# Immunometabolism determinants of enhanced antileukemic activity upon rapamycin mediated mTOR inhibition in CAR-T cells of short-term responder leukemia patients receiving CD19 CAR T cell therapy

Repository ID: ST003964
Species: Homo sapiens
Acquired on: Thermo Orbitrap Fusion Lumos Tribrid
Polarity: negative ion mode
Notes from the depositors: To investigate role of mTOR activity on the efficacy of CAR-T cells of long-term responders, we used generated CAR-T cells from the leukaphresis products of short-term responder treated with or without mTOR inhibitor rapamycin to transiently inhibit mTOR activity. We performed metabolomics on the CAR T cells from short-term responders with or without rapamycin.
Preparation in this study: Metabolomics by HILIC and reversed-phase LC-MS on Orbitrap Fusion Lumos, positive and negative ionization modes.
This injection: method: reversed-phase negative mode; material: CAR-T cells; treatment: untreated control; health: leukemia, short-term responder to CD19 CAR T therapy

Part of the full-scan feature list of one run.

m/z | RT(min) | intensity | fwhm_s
192.9894 | 16.59 | 4.2e5 | 85
637.0111 | 16.59 | 3.5e5 | 79
378.9833 | 16.59 | 3.2e5 | 38
609.0179 | 16.59 | 2.8e5 | 13
166.9934 | 16.59 | 2.6e5 | 8
236.9793 | 16.59 | 2.3e5 | 4
266.9867 | 16.60 | 6.4e5 | 70
290.9878 | 16.60 | 5.8e5 | 93
548.9995 | 16.60 | 4.7e5 | 60
363.0265 | 16.60 | 3.3e5 | 123
577.0316 | 16.61 | 4.6e5 | 87
424.9872 | 16.61 | 4.3e5 | 50
538.9961 | 16.61 | 3.5e5 | 94
533.0244 | 16.61 | 3.0e5 | 116
486.9832 | 16.61 | 2.5e5 | 23
687.0074 | 16.61 | 2.3e5 | 6
611.0340 | 16.62 | 4.4e5 | 102
524.9994 | 16.62 | 4.3e5 | 58
414.9843 | 16.62 | 4.0e5 | 54
559.0025 | 16.62 | 3.4e5 | 97
506.9897 | 16.62 | 3.3e5 | 70
733.0283 | 16.62 | 3.0e5 | 21
632.9987 | 16.62 | 2.6e5 | 8
452.0054 | 16.62 | 2.3e5 | 5
521.0056 | 16.62 | 7.1e5 | 65
292.9851 | 16.62 | 6.3e5 | 57
476.9997 | 16.62 | 5.3e5 | 76
511.0399 | 16.62 | 5.1e5 | 101
450.9841 | 16.62 | 3.0e5 | 46
443.0333 | 16.62 | 3.0e5 | 46
395.0328 | 16.62 | 2.2e5 | 5
479.0336 | 16.64 | 7.1e5 | 104
396.9928 | 16.64 | 6.4e5 | 93
597.0182 | 16.64 | 5.8e5 | 101
348.9920 | 16.64 | 5.7e5 | 105
360.9919 | 16.64 | 5.4e5 | 69
573.0191 | 16.64 | 4.2e5 | 96
448.9868 | 16.64 | 4.0e5 | 59
514.9961 | 16.64 | 3.9e5 | 61
579.0084 | 16.64 | 3.4e5 | 33
495.0279 | 16.65 | 6.4e5 | 102
517.0307 | 16.65 | 5.8e5 | 78
543.0088 | 16.65 | 5.4e5 | 78
575.0152 | 16.65 | 4.7e5 | 97
218.9884 | 16.65 | 4.2e5 | 107
605.0050 | 16.65 | 4.0e5 | 80
657.0180 | 16.65 | 3.7e5 | 9
424.0112 | 16.65 | 3.5e5 | 42
605.0263 | 16.65 | 3.4e5 | 13
416.9808 | 16.65 | 3.3e5 | 12
243.0061 | 16.65 | 2.5e5 | 7
352.9864 | 16.65 | 6.9e5 | 49
436.9867 | 16.65 | 6.8e5 | 46
497.0058 | 16.65 | 6.7e5 | 62
298.9939 | 16.65 | 6.6e5 | 80
569.0236 | 16.65 | 6.5e5 | 122
322.9772 | 16.65 | 6.4e5 | 19
398.9897 | 16.65 | 6.3e5 | 68
535.0215 | 16.65 | 6.0e5 | 87
490.9957 | 16.65 | 5.9e5 | 66
432.9935 | 16.65 | 5.9e5 | 88
483.0452 | 16.65 | 5.6e5 | 106
541.0127 | 16.65 | 5.1e5 | 60
404.9806 | 16.65 | 4.8e5 | 33
442.9964 | 16.65 | 4.7e5 | 91
194.9884 | 16.65 | 4.2e5 | 79
402.9842 | 16.65 | 3.9e5 | 57
627.0290 | 16.65 | 3.8e5 | 90
470.9894 | 16.65 | 3.5e5 | 86
379.1560 | 16.65 | 3.2e5 | 11
423.0266 | 16.65 | 3.0e5 | 34
677.0262 | 16.65 | 2.9e5 | 10
330.9822 | 16.65 | 2.8e5 | 15
627.0072 | 16.65 | 2.6e5 | 5
462.9841 | 16.65 | 2.6e5 | 8
441.0361 | 16.65 | 2.3e5 | 10
511.0025 | 16.67 | 6.5e5 | 63
392.9986 | 16.67 | 6.4e5 | 84
318.9825 | 16.67 | 6.4e5 | 65
387.0073 | 16.67 | 6.3e5 | 86
523.0018 | 16.67 | 6.3e5 | 96
434.9903 | 16.67 | 6.3e5 | 61
459.0093 | 16.67 | 6.1e5 | 100
555.0079 | 16.67 | 5.8e5 | 100
557.0246 | 16.67 | 4.9e5 | 88
572.9984 | 16.67 | 4.9e5 | 35
444.9936 | 16.67 | 4.7e5 | 73
516.9931 | 16.67 | 4.6e5 | 35
270.9812 | 16.67 | 4.5e5 | 75
342.9831 | 16.67 | 4.4e5 | 68
297.1531 | 16.67 | 4.4e5 | 32
206.9885 | 16.67 | 4.1e5 | 100
528.9930 | 16.67 | 4.0e5 | 72
412.9872 | 16.67 | 3.6e5 | 94
496.9869 | 16.67 | 3.4e5 | 32
494.9903 | 16.67 | 3.4e5 | 39
368.9807 | 16.67 | 3.3e5 | 35
562.9953 | 16.67 | 3.3e5 | 30
591.0279 | 16.67 | 2.8e5 | 25
761.0230 | 16.67 | 2.8e5 | 7
212.9977 | 16.67 | 2.6e5 | 10
456.0172 | 16.67 | 2.6e5 | 20
216.9894 | 16.67 | 2.3e5 | 12
477.0178 | 16.68 | 6.8e5 | 97
540.9926 | 16.68 | 3.7e5 | 63
294.9828 | 16.68 | 3.6e5 | 81
635.0156 | 16.68 | 3.0e5 | 42
372.9740 | 16.68 | 2.7e5 | 12
164.9969 | 16.68 | 2.3e5 | 18
312.9911 | 16.69 | 6.0e5 | 36
545.0052 | 16.69 | 4.8e5 | 95
362.9891 | 16.69 | 4.6e5 | 81
619.0206 | 16.69 | 4.6e5 | 103
560.9987 | 16.69 | 3.9e5 | 62
615.0084 | 16.69 | 3.8e5 | 96
593.0055 | 16.69 | 3.4e5 | 32
314.9882 | 16.70 | 5.6e5 | 91
527.0343 | 16.70 | 5.0e5 | 101
458.9898 | 16.70 | 5.0e5 | 55
581.0057 | 16.70 | 4.1e5 | 79
364.9860 | 16.70 | 3.7e5 | 89
417.0365 | 16.70 | 3.7e5 | 101
520.9098 | 16.70 | 3.2e5 | 12
645.0193 | 16.70 | 3.0e5 | 14
609.0178 | 16.70 | 2.9e5 | 8
465.0547 | 16.70 | 2.7e5 | 14
285.0165 | 16.70 | 2.4e5 | 13
474.9833 | 16.70 | 2.3e5 | 4
545.0249 | 16.71 | 6.2e5 | 99
372.9916 | 16.71 | 5.6e5 | 62
456.9932 | 16.71 | 5.5e5 | 59
304.9855 | 16.71 | 4.7e5 | 94
488.9993 | 16.71 | 6.5e5 | 88
478.9962 | 16.71 | 6.2e5 | 72
561.0368 | 16.71 | 6.0e5 | 97
509.0059 | 16.71 | 5.5e5 | 92
344.9795 | 16.71 | 5.5e5 | 34
388.9858 | 16.71 | 5.0e5 | 35
410.9901 | 16.71 | 4.7e5 | 65
493.0491 | 16.71 | 3.1e5 | 18
229.0094 | 16.71 | 3.1e5 | 121
589.0123 | 16.71 | 3.0e5 | 26
599.0350 | 16.71 | 2.9e5 | 20
625.0117 | 16.71 | 2.8e5 | 15
375.0260 | 16.71 | 2.3e5 | 13
531.0089 | 16.72 | 7.1e5 | 58
579.0273 | 16.72 | 6.8e5 | 100
527.0146 | 16.72 | 6.4e5 | 87
563.0151 | 16.72 | 6.3e5 | 59
553.0123 | 16.72 | 5.2e5 | 82
555.0284 | 16.72 | 4.4e5 | 32
571.0022 | 16.72 | 3.5e5 | 63
589.0315 | 16.72 | 3.5e5 | 37
392.9806 | 16.72 | 3.4e5 | 38
117.0193 | 16.72 | 2.6e5 | 34
547.0582 | 16.72 | 2.6e5 | 13
583.0212 | 16.72 | 2.3e5 | 5
438.9835 | 16.72 | 2.1e5 | 4
525.0184 | 16.74 | 6.7e5 | 81
480.9927 | 16.74 | 5.2e5 | 68
567.0081 | 16.74 | 4.1e5 | 56
701.0223 | 16.74 | 3.6e5 | 15
607.0219 | 16.74 | 3.6e5 | 111
609.0384 | 16.74 | 3.0e5 | 14
460.9871 | 16.74 | 2.8e5 | 57
201.0769 | 16.74 | 2.5e5 | 28
383.1892 | 16.75 | 3.7e5 | 6
617.0252 | 16.76 | 3.8e5 | 93
340.9849 | 16.76 | 5.0e5 | 59
643.0402 | 16.76 | 3.7e5 | 21
518.9895 | 16.76 | 3.7e5 | 62
493.4261 | 16.76 | 3.3e5 | 5
523.0398 | 16.76 | 3.0e5 | 20
253.0104 | 16.76 | 2.4e5 | 12
241.1081 | 16.76 | 2.3e5 | 12
315.1451 | 16.76 | 2.1e5 | 13
170.9875 | 16.77 | 6.3e5 | 113
744.5550 | 16.77 | 4.9e5 | 29
165.0409 | 16.77 | 4.6e5 | 15
549.5251 | 16.77 | 3.6e5 | 16
389.0226 | 16.77 | 3.2e5 | 104
317.1607 | 16.77 | 2.3e5 | 13
212.9978 | 16.77 | 2.3e5 | 10
605.0262 | 16.77 | 2.3e5 | 9
223.0198 | 16.77 | 2.1e5 | 11
330.9822 | 16.77 | 2.0e5 | 5
118.9261 | 16.77 | 1.9e5 | 6
180.9731 | 16.78 | 6.4e5 | 20
452.9229 | 16.78 | 4.7e5 | 16
149.0096 | 16.78 | 3.3e5 | 8
615.0457 | 16.78 | 3.1e5 | 11
145.0506 | 16.78 | 2.5e5 | 64
171.0074 | 16.78 | 2.3e5 | 18
224.9983 | 16.78 | 2.2e5 | 5
271.1186 | 16.78 | 2.0e5 | 12
113.9889 | 16.78 | 1.9e5 | 15
803.1960 | 16.79 | 5.0e5 | 9
259.1186 | 16.79 | 3.4e5 | 199
384.9352 | 16.80 | 6.6e5 | 16
245.1031 | 16.80 | 3.2e5 | 39
200.9980 | 16.80 | 2.6e5 | 16
333.1557 | 16.80 | 1.9e5 | 30
239.0597 | 16.81 | 5.0e5 | 16
227.0538 | 16.81 | 3.3e5 | 24
131.0350 | 16.81 | 2.8e5 | 38
379.1561 | 16.81 | 2.0e5 | 3
391.1975 | 16.82 | 2.0e5 | 23
263.0124 | 16.82 | 2.0e5 | 3
679.0207 | 16.83 | 2.2e5 | 2
199.0976 | 16.83 | 1.6e5 | 3
173.0819 | 16.84 | 1.6e5 | 32
257.1030 | 16.86 | 1.8e5 | 28
599.0353 | 16.86 | 1.7e5 | 8
132.9910 | 16.86 | 1.5e5 | 5
185.0031 | 16.87 | 1.6e5 | 6
224.9983 | 16.87 | 1.5e5 | 9
613.0129 | 16.87 | 1.5e5 | 8
398.8867 | 16.89 | 2.8e5 | 8
464.8786 | 16.89 | 2.4e5 | 6
575.0533 | 16.89 | 1.4e5 | 3
127.0012 | 16.89 | 1.4e5 | 7
330.8993 | 16.90 | 4.0e5 | 10
615.0085 | 16.90 | 1.3e5 | 6
546.8176 | 16.91 | 2.2e5 | 5
294.9535 | 16.91 | 1.8e5 | 8
442.8843 | 16.91 | 1.6e5 | 6
476.8344 | 16.92 | 4.8e5 | 7
410.8428 | 16.92 | 3.7e5 | 7
478.8300 | 16.92 | 3.2e5 | 6
136.8946 | 16.92 | 2.0e5 | 11
558.7731 | 16.92 | 1.6e5 | 3
306.9094 | 16.93 | 7.2e5 | 6
226.9661 | 16.93 | 5.2e5 | 9
408.8472 | 16.93 | 4.5e5 | 8
104.9290 | 16.93 | 3.8e5 | 11
390.8419 | 16.93 | 3.1e5 | 8
488.7901 | 16.93 | 2.4e5 | 6
544.8218 | 16.93 | 2.3e5 | 8
581.0061 | 16.93 | 1.6e5 | 22
330.8308 | 16.93 | 1.5e5 | 4
492.7819 | 16.93 | 1.3e5 | 3
456.8363 | 16.93 | 1.3e5 | 2
262.9116 | 16.94 | 3.6e5 | 12
308.9055 | 16.94 | 3.6e5 | 6
148.9390 | 16.94 | 3.4e5 | 9
374.8966 | 16.94 | 2.7e5 | 5
490.7858 | 16.94 | 2.5e5 | 7
196.9218 | 16.94 | 2.2e5 | 8
130.9397 | 16.94 | 1.8e5 | 9
150.9164 | 16.94 | 1.5e5 | 10
770.5704 | 16.94 | 1.3e5 | 21
332.8268 | 16.94 | 1.2e5 | 5
577.0116 | 16.94 | 1.2e5 | 2
130.9836 | 16.95 | 3.3e5 | 8
392.8376 | 16.95 | 2.6e5 | 8
150.9345 | 16.95 | 1.5e5 | 8
376.8926 | 16.95 | 1.1e5 | 3
129.9363 | 16.96 | 7.0e5 | 19
288.9366 | 16.96 | 4.2e5 | 7
118.9267 | 16.96 | 1.8e5 | 15
454.8404 | 16.96 | 1.5e5 | 6
556.7774 | 16.96 | 1.5e5 | 2
294.1826 | 16.96 | 1.4e5 | 18
538.8049 | 16.97 | 2.6e5 | 6
470.8176 | 16.97 | 2.5e5 | 6
540.8007 | 16.97 | 2.1e5 | 6
472.8131 | 16.97 | 2.1e5 | 5
460.8577 | 16.97 | 1.8e5 | 7
177.9031 | 16.97 | 1.6e5 | 32
199.0976 | 16.97 | 1.2e5 | 33
458.8620 | 16.98 | 4.1e5 | 10
392.8697 | 16.98 | 2.6e5 | 8
520.8320 | 16.98 | 1.7e5 | 4
194.9058 | 16.98 | 1.4e5 | 31
356.9239 | 16.98 | 1.0e5 | 3
324.8824 | 16.99 | 5.0e5 | 7
526.8491 | 16.99 | 1.8e5 | 9
178.9490 | 16.99 | 1.7e5 | 13
452.8450 | 16.99 | 1.6e5 | 7
853.5791 | 16.99 | 1.5e5 | 22
337.8620 | 16.99 | 1.5e5 | 9
588.8199 | 16.99 | 1.3e5 | 4
229.1081 | 16.99 | 1.1e5 | 30
375.1660 | 16.99 | 1.0e5 | 25
146.9612 | 17.00 | 6.3e5 | 12
310.9312 | 17.00 | 3.7e5 | 19
372.9013 | 17.00 | 2.5e5 | 8
431.2289 | 17.00 | 1.1e5 | 25
431.0330 | 17.00 | 9.2e4 | 4
440.8891 | 17.01 | 1.7e5 | 10
319.8896 | 17.01 | 1.6e5 | 9
611.0342 | 17.01 | 1.5e5 | 22
516.9932 | 17.01 | 1.3e5 | 3
805.5795 | 17.02 | 6.5e5 | 27
189.9316 | 17.02 | 4.3e5 | 25
164.9273 | 17.02 | 1.9e5 | 37
452.4114 | 17.02 | 1.8e5 | 12
856.6051 | 17.02 | 1.2e5 | 14
378.9183 | 17.03 | 2.4e5 | 20
832.5992 | 17.03 | 1.6e5 | 17
387.2024 | 17.03 | 1.2e5 | 25
217.1081 | 17.03 | 1.0e5 | 35
145.9417 | 17.04 | 2.3e5 | 24
347.1712 | 17.04 | 1.2e5 | 22
289.1293 | 17.04 | 1.2e5 | 28
204.9893 | 17.04 | 1.0e5 | 4
615.0087 | 17.04 | 9.9e4 | 3
301.1294 | 17.04 | 9.4e4 | 24
484.9872 | 17.04 | 8.7e4 | 8
802.5604 | 17.06 | 2.9e5 | 26
389.1816 | 17.06 | 1.1e5 | 26
627.0291 | 17.06 | 1.0e5 | 8
417.2130 | 17.06 | 9.3e4 | 19
776.5450 | 17.07 | 3.1e5 | 21
828.5749 | 17.07 | 2.2e5 | 20
257.9189 | 17.07 | 1.2e5 | 19
275.1498 | 17.07 | 1.1e5 | 26
313.1652 | 17.07 | 1.1e5 | 27
473.2812 | 17.07 | 9.7e4 | 25
561.0187 | 17.07 | 9.7e4 | 14
347.0141 | 17.07 | 8.9e4 | 11
342.9830 | 17.07 | 8.7e4 | 31
748.5692 | 17.08 | 3.7e5 | 21
357.0156 | 17.08 | 1.1e5 | 15
824.5452 | 17.08 | 1.1e5 | 16
583.0024 | 17.08 | 9.8e4 | 22
745.5548 | 17.09 | 3.8e5 | 30
854.5904 | 17.09 | 2.6e5 | 24
719.5352 | 17.09 | 1.7e5 | 19
359.1712 | 17.09 | 1.1e5 | 26
778.5589 | 17.09 | 9.2e4 | 6
461.2397 | 17.09 | 9.2e4 | 12
492.9932 | 17.09 | 8.9e4 | 9
213.0768 | 17.09 | 8.3e4 | 25
118.9269 | 17.09 | 1.9e5 | 31
803.5641 | 17.09 | 1.2e5 | 16
407.1922 | 17.09 | 1.1e5 | 31
242.1762 | 17.09 | 1.0e5 | 22
243.0874 | 17.09 | 9.6e4 | 26
633.0360 | 17.09 | 8.5e4 | 5
113.0608 | 17.09 | 8.2e4 | 16
831.5952 | 17.10 | 5.9e5 | 22
362.8754 | 17.10 | 3.3e5 | 29
826.5602 | 17.10 | 2.7e5 | 26
166.0510 | 17.10 | 2.3e5 | 42
806.5829 | 17.10 | 2.1e5 | 17
687.5448 | 17.10 | 1.6e5 | 13
749.5748 | 17.10 | 1.3e5 | 14
266.9879 | 17.10 | 1.1e5 | 14
521.0250 | 17.10 | 1.0e5 | 8
514.9965 | 17.10 | 9.7e4 | 19
243.1602 | 17.10 | 9.6e4 | 14
750.5294 | 17.10 | 9.5e4 | 7
489.2707 | 17.10 | 9.3e4 | 6
433.2081 | 17.10 | 8.1e4 | 12
299.0141 | 17.10 | 7.9e4 | 6
852.5755 | 17.11 | 3.0e5 | 27
316.9481 | 17.11 | 1.6e5 | 24
777.5484 | 17.11 | 1.4e5 | 19
855.5943 | 17.11 | 1.4e5 | 16
331.1764 | 17.11 | 1.2e5 | 21
402.9843 | 17.11 | 9.7e4 | 26
295.0012 | 17.11 | 9.2e4 | 4
317.1243 | 17.11 | 8.3e4 | 20
483.0278 | 17.11 | 7.7e4 | 5
299.9193 | 17.12 | 2.2e5 | 31
435.9580 | 17.12 | 1.5e5 | 11
566.3464 | 17.12 | 1.4e5 | 10
243.1238 | 17.12 | 1.2e5 | 31
175.0612 | 17.12 | 1.0e5 | 40
227.0539 | 17.12 | 1.0e5 | 18
241.0720 | 17.12 | 9.0e4 | 30
180.9894 | 17.14 | 8.3e4 | 40
265.0103 | 17.14 | 7.5e4 | 3
516.9935 | 17.15 | 9.1e4 | 23
255.0874 | 17.15 | 8.3e4 | 24
519.0089 | 17.15 | 8.2e4 | 6
159.0075 | 17.15 | 7.9e4 | 69
248.0800 | 17.16 | 2.2e5 | 34
559.0413 | 17.16 | 9.4e4 | 15
132.8678 | 17.17 | 4.0e5 | 54
142.8967 | 17.17 | 1.1e5 | 40
593.0440 | 17.17 | 9.5e4 | 16
273.0979 | 17.18 | 9.1e4 | 36
328.9854 | 17.18 | 8.4e4 | 24
136.8938 | 17.19 | 8.2e4 | 6
231.0874 | 17.20 | 1.4e5 | 38
491.0337 | 17.20 | 8.8e4 | 9
187.9418 | 17.21 | 2.9e5 | 35
375.2023 | 17.21 | 1.0e5 | 17
477.0375 | 17.21 | 1.0e5 | 21
550.9961 | 17.21 | 9.0e4 | 12
379.1563 | 17.21 | 7.1e4 | 10
309.1741 | 17.22 | 1.2e5 | 29
252.9909 | 17.22 | 8.0e4 | 8
581.0256 | 17.22 | 7.5e4 | 5
191.0136 | 17.22 | 6.7e4 | 3
384.9353 | 17.23 | 8.7e4 | 11
449.2396 | 17.23 | 8.5e4 | 8
543.0282 | 17.23 | 6.9e4 | 9
